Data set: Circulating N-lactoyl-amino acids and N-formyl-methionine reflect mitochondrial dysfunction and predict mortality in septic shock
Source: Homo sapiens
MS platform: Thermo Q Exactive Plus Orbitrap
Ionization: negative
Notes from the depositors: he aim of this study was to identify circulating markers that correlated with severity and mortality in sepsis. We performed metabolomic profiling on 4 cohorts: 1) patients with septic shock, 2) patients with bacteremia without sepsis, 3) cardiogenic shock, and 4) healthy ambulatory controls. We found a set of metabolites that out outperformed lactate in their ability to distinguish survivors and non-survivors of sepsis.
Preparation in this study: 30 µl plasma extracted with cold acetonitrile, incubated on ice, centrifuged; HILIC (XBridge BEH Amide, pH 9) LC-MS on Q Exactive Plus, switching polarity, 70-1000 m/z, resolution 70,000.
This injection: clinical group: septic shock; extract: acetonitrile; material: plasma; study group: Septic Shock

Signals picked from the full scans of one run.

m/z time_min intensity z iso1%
227.129 3.94 1.3e5 - -
328.757 3.94 1.3e5 - -
282.778 3.94 1.2e5 - -
476.183 3.94 1.1e5 - -
357.123 3.94 1.0e5 - -
273.092 3.94 1.0e5 - -
384.719 3.94 8.9e4 - -
258.098 3.94 8.0e4 - -
233.103 3.94 7.5e4 - -
221.093 3.94 7.3e4 - -
386.716 3.94 7.0e4 - -
243.099 3.94 6.9e4 - -
195.088 3.94 6.7e4 - -
442.677 3.94 5.5e4 - -
400.692 3.94 5.2e4 - -
214.837 3.94 5.0e4 - -
460.648 3.94 4.6e4 - -
160.062 3.97 6.8e5 - -
99.046 3.97 3.9e5 - -
220.024 3.97 2.7e5 - -
124.002 3.97 1.7e5 - -
326.760 3.97 1.6e5 - -
236.057 3.97 1.6e5 - -
185.045 3.97 1.4e5 - -
293.176 3.97 1.3e5 - -
215.068 3.97 1.2e5 - -
329.923 3.97 1.0e5 - -
330.138 3.97 9.6e4 - -
121.944 3.97 9.1e4 - -
324.763 3.97 8.1e4 - -
279.099 3.97 7.8e4 - -
342.734 3.97 6.9e4 - -
329.153 3.97 6.5e4 - -
330.754 3.97 6.4e4 - -
132.954 3.97 6.0e4 - -
228.814 3.97 3.9e4 - -
171.078 3.97 3.4e4 - -
230.997 3.99 4.1e5 - -
98.967 3.99 2.9e5 - -
131.071 3.99 2.5e5 - -
